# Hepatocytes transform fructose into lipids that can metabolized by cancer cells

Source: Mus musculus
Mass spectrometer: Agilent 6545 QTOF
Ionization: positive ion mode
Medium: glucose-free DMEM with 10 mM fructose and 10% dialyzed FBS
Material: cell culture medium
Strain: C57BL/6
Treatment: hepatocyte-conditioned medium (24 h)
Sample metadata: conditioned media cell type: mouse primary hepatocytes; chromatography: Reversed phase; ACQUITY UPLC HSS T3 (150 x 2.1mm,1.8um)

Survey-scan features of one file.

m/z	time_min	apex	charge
296.3	12.83	1.6e3	1
376.3	12.83	1.4e3	-
360.3	12.84	2.6e4	1
321.3	12.84	1.1e4	1
697.7	12.84	6.6e3	1
382.4	12.84	2.9e3	1
226.2	12.84	2.7e3	-
240.2	12.84	2.4e3	1
303.3	12.84	2.3e3	1
170.2	12.84	2.3e3	1
536.4	12.84	8.2e2	-
163.1	12.84	5.9e2	-
153.1	12.84	5.7e2	-
198.2	12.84	2.7e3	1
268.3	12.84	2.1e3	1
184.2	12.84	2.0e3	-
594.8	12.86	9.0e2	-
462.8	12.93	1.1e3	-
660.8	12.95	6.7e2	-
290.3	12.98	6.2e2	-
184.2	13.18	5.5e2	-
619.6	13.18	1.3e3	1
376.3	13.18	8.7e2	-
697.7	13.19	1.6e3	1
338.3	13.20	1.3e5	1
675.7	13.20	2.1e4	1
226.2	13.20	5.5e2	-
360.3	13.21	3.9e3	1
321.3	13.21	1.8e3	-
202.9	13.21	1.0e3	-
642.4	13.28	1.7e3	1
712.5	13.29	1.7e3	1
506.4	13.31	1.0e3	1
441.3	13.57	1.0e3	-
419.3	13.57	9.1e2	-
579.5	13.76	6.4e2	-
352.4	13.83	6.7e2	-
283.3	13.86	9.1e2	-
284.3	14.01	5.5e2	-
801.6	14.18	6.6e3	1
806.5	14.19	1.2e3	1
828.6	14.19	1.0e3	1
219.2	14.19	8.1e2	-
822.5	14.20	5.0e3	1
803.6	14.20	8.1e2	-
702.7	14.78	5.9e2	-
362.3	14.79	1.3e3	-
340.4	14.80	3.6e4	1
679.7	14.80	2.7e3	1
701.7	14.80	1.1e3	-
638.4	14.80	1.1e3	1
652.4	14.81	6.6e2	-
705.7	14.82	1.5e3	1
366.4	14.83	1.3e4	1
388.4	14.83	1.3e3	1
242.9	14.85	2.2e3	-
568.5	14.88	1.8e3	1
536.5	14.94	9.6e2	1
522.5	14.95	1.4e3	1
670.5	14.96	1.3e3	1
740.5	14.97	1.3e3	1
691.4	14.98	5.7e2	-
264.9	14.99	1.3e3	-
304.3	15.05	1.2e3	1
366.4	15.17	2.1e3	1
332.3	15.37	1.0e3	-
318.3	15.37	1.7e3	1
318.3	15.85	6.7e2	-
465.4	15.88	7.0e2	-
552.5	15.90	1.2e3	1
487.4	15.90	9.0e2	-
566.5	15.90	6.6e2	-
283.3	16.25	7.8e2	-
651.6	16.44	1.4e3	-
652.6	16.47	8.3e2	-
698.6	16.59	2.0e3	1
684.6	16.60	3.6e3	1
597.5	16.60	1.9e3	1
368.4	16.62	1.9e3	1
369.4	16.62	7.2e2	-
304.3	17.03	7.5e2	-
563.6	17.04	6.5e2	-
486.4	17.04	6.1e2	-
925.3	17.05	6.2e2	1
924.3	17.05	5.8e2	-
1199.8	17.06	6.4e2	1
597.5	17.06	5.8e2	-
346.3	17.06	5.7e2	-
1194.8	17.07	3.6e3	1
1215.7	17.07	1.1e3	1
371.3	17.07	5.8e2	-
280.3	17.07	3.8e3	-
263.2	17.07	5.8e2	-
282.3	17.08	3.8e4	1
338.3	17.08	3.7e3	1
592.6	17.08	3.1e3	1
256.3	17.09	5.9e3	1
371.3	17.09	6.7e2	-
265.3	17.10	1.0e3	-
281.3	17.10	8.0e2	-
777.5	17.10	6.2e2	1
772.6	17.10	6.0e2	-
781.6	17.10	5.5e2	-
780.6	17.12	9.3e2	-
385.3	17.14	1.2e3	1
582.5	17.30	7.7e2	1
617.5	17.31	1.2e3	1
530.4	17.31	7.8e2	-
552.4	17.31	6.3e2	-
760.6	17.40	5.7e2	-
673.5	17.42	6.0e2	-
551.6	17.46	7.2e2	-
550.6	17.48	1.6e3	-
530.4	17.48	6.5e2	-
497.4	17.58	6.3e2	-
513.4	17.59	1.2e3	1
605.3	17.85	1.6e4	1
643.3	17.85	6.7e2	-
764.6	17.99	1.4e3	-
360.4	18.02	9.0e2	-
650.6	18.05	8.7e2	1
563.5	18.05	7.2e2	1
585.4	18.05	7.0e2	1
696.5	18.10	1.1e3	1
529.5	18.11	8.2e2	1
283.3	18.20	8.4e2	-
227.0	18.23	7.3e2	-
537.5	18.33	4.0e3	-
624.6	18.33	4.0e3	1
638.7	18.33	2.4e3	1
575.5	18.34	6.6e2	1
559.5	18.35	4.3e3	1
538.5	18.36	1.4e3	1
559.5	18.48	1.2e3	-
514.4	18.52	1.1e3	1
585.4	18.52	5.9e2	-
569.5	18.54	1.0e3	1
529.5	18.57	1.1e3	1
283.3	18.69	6.9e2	-
753.5	18.77	1.4e3	-
702.4	18.82	2.0e3	-
1363.9	18.82	1.4e3	1
707.5	18.83	6.1e3	1
750.6	18.85	5.0e5	1
764.6	18.85	3.2e5	1
663.5	18.85	1.3e5	1
685.4	18.85	4.1e4	1
680.5	18.85	2.7e4	1
778.6	18.85	2.0e4	1
1347.9	18.85	9.3e3	1
736.5	18.85	4.5e3	1
1342.9	18.85	2.5e3	1
754.4	18.85	6.2e2	-
792.6	18.87	9.8e2	-
703.4	18.87	8.4e2	-
701.4	18.87	4.5e3	-
721.5	18.87	2.0e3	1
738.5	18.87	5.9e2	-
766.6	19.11	7.7e2	-
714.6	19.12	7.7e2	1
512.4	19.14	4.3e3	1
714.6	19.28	7.9e2	-
565.6	19.43	1.4e3	-
603.5	19.47	6.2e2	-
652.7	19.49	4.3e3	1
587.5	19.49	3.8e3	1
565.6	19.49	3.6e3	-
666.7	19.49	2.0e3	1
566.6	19.52	1.2e3	-
283.3	19.70	7.9e2	-
591.5	19.74	8.8e2	1
684.2	19.88	7.7e2	-
572.4	19.97	8.4e2	-
618.6	19.98	5.6e2	-
548.5	19.99	2.8e5	1
475.4	19.99	3.8e4	1
553.5	19.99	1.7e4	1
569.4	19.99	1.6e4	1
419.4	19.99	1.4e4	1
163.1	19.99	3.7e3	1
531.5	19.99	3.0e3	1
219.2	19.99	2.3e3	1
167.1	19.99	1.3e3	-
205.1	20.00	1.3e3	-
402.4	20.00	8.2e2	-
575.5	20.01	9.6e2	-
529.5	20.38	2.0e3	1
615.6	20.45	1.1e3	1
593.6	20.46	9.1e2	1
680.7	20.47	1.1e3	1
694.7	20.49	5.7e2	-
671.5	20.59	9.8e2	1
619.5	20.64	1.1e3	1
283.3	20.64	8.4e2	-
759.2	20.76	1.7e3	1
758.2	20.77	2.1e3	-
792.6	20.83	6.9e2	-
703.6	20.90	6.5e2	-
338.3	20.95	6.1e2	-
727.5	21.05	9.2e2	-
806.6	21.08	3.0e3	1
283.3	21.08	8.8e2	-
792.6	21.09	5.1e3	1
705.5	21.10	1.1e3	1
727.6	21.20	9.2e2	-
749.5	21.22	1.1e3	-
744.6	21.24	6.2e2	-
703.6	21.31	1.5e3	1
647.5	21.36	1.3e4	1
283.3	21.38	8.7e2	-
647.6	21.42	9.9e2	1
832.2	21.49	3.8e3	1
861.3	21.49	1.3e3	1
859.3	21.50	1.6e3	-
860.3	21.50	1.4e3	-
906.3	22.05	1.6e3	-
907.3	22.06	1.5e3	1
711.6	22.06	1.3e3	-
933.3	22.07	1.5e3	1
712.6	22.08	7.5e2	-
724.7	22.19	7.3e2	1
687.6	22.26	8.9e2	1
735.6	22.30	1.6e3	1
757.6	22.30	1.3e3	1
679.6	22.31	7.7e2	1
750.7	22.49	1.7e3	-
685.6	22.51	1.0e3	1
980.3	22.51	7.4e2	-
982.3	22.51	6.7e2	1
751.7	22.52	1.0e3	1
1007.3	22.52	9.2e2	1
981.3	22.53	6.4e2	-
764.7	22.54	8.2e2	-
689.6	22.60	8.4e2	1
383.3	22.66	1.4e3	1
283.3	22.77	9.6e2	-
752.7	22.79	2.9e3	1
687.6	22.79	1.4e3	1
766.7	22.80	1.1e3	1
766.7	22.82	1.2e3	-
1081.3	22.88	8.8e2	1
1055.3	22.88	7.3e2	1
1054.3	22.88	6.6e2	-
283.3	23.11	8.1e2	-
1155.3	23.16	7.3e2	1
920.8	23.16	7.2e2	1
1129.3	23.16	6.9e2	1
752.7	23.17	8.5e2	-
1128.3	23.18	5.9e2	-
687.6	23.18	5.6e2	1
705.6	23.23	5.9e2	-
700.6	23.25	5.6e2	-
846.8	23.39	7.1e2	1
1229.3	23.41	6.2e2	1
1204.3	23.41	6.0e2	1
872.8	23.43	7.4e2	1
283.3	23.44	9.8e2	-
283.3	23.48	9.9e2	-
922.8	23.48	5.6e2	1
283.3	23.60	9.5e2	-
898.8	23.63	6.9e2	1
1143.0	23.67	9.1e2	1
822.8	23.67	1.5e3	1
1157.0	23.67	5.5e2	1
849.8	23.68	1.0e3	1
892.8	23.69	6.7e2	1
918.8	23.70	1.1e3	-
853.7	23.70	8.9e2	1
848.8	23.71	2.1e3	1
515.4	23.72	6.1e2	-
944.9	23.72	9.3e2	1
919.9	23.72	6.7e2	1
879.7	23.73	9.4e2	1
874.8	23.74	2.0e3	1
283.3	23.75	9.5e2	-
1378.4	23.77	6.4e2	1
900.8	23.77	5.5e2	1
515.4	23.78	6.3e2	-
515.4	23.96	7.1e2	-
283.3	23.96	1.1e3	-
824.8	23.98	6.8e2	1
850.8	24.00	2.2e3	1
855.7	24.00	8.1e2	1
881.8	24.00	7.5e2	-
920.9	24.01	1.2e3	1
876.8	24.01	2.3e3	1
946.9	24.01	1.3e3	1
902.8	24.01	9.0e2	1
515.4	24.04	7.4e2	-
719.6	24.07	6.5e2	1
714.6	24.08	1.6e3	1
369.4	24.10	1.1e3	1
515.4	24.13	8.0e2	-
283.3	24.16	1.0e3	-
515.4	24.18	8.6e2	-
515.4	24.24	8.6e2	-
695.6	24.27	1.5e3	-
369.4	24.28	7.8e3	1
690.6	24.29	8.6e3	1
948.9	24.29	8.3e2	1
878.8	24.29	7.2e2	-
879.8	24.29	7.0e2	-
696.6	24.30	9.2e2	-
283.3	24.43	1.2e3	-
515.4	24.44	1.0e3	-
641.6	24.48	5.9e2	-
369.4	24.50	1.0e4	1
671.6	24.50	1.0e3	1
640.6	24.50	8.8e2	-
666.6	24.50	6.9e3	1
283.3	24.50	1.2e3	-
692.6	24.53	1.4e3	1
283.3	24.59	1.1e3	-
515.4	24.73	1.1e3	-
283.3	24.76	1.3e3	-
371.3	24.78	5.7e2	-
1324.2	24.79	8.9e2	1
668.6	24.81	9.6e3	1
369.4	24.82	3.1e4	1
1020.0	24.82	8.4e2	1
1298.2	24.83	7.2e2	1
161.1	24.84	6.4e2	-
642.6	24.84	1.3e3	1
283.3	24.86	1.2e3	-
284.3	24.87	5.9e2	-
515.4	25.00	1.3e3	-
529.4	25.02	7.4e2	-
862.9	25.07	6.4e2	1
515.4	25.10	1.4e3	-
239.2	25.13	6.0e2	-
369.4	25.14	6.8e2	-
890.9	25.27	2.4e3	1
515.4	25.33	1.3e3	-
239.2	25.34	6.0e2	-
283.3	25.37	1.2e3	-
529.4	25.37	8.0e2	-
502.4	25.45	6.0e2	-
515.4	25.50	1.5e3	-
283.3	25.56	1.2e3	-
515.4	25.61	1.2e3	-
502.4	25.61	6.0e2	-
515.4	25.70	1.4e3	-
283.3	25.76	1.1e3	-
515.4	25.81	1.5e3	-
515.4	25.85	1.3e3	-
515.4	25.87	1.4e3	-
529.4	25.92	7.1e2	-
283.3	25.93	1.0e3	-
283.3	26.17	1.1e3	-
515.4	26.20	1.3e3	-
515.4	26.28	1.2e3	-
283.3	26.31	9.6e2	-
515.4	26.61	1.5e3	-
283.3	26.63	1.0e3	-
283.3	26.69	9.9e2	-
515.4	26.71	1.3e3	-
283.3	26.78	9.6e2	-
515.4	26.83	1.2e3	-
283.3	26.84	1.0e3	-
515.4	26.90	1.4e3	-
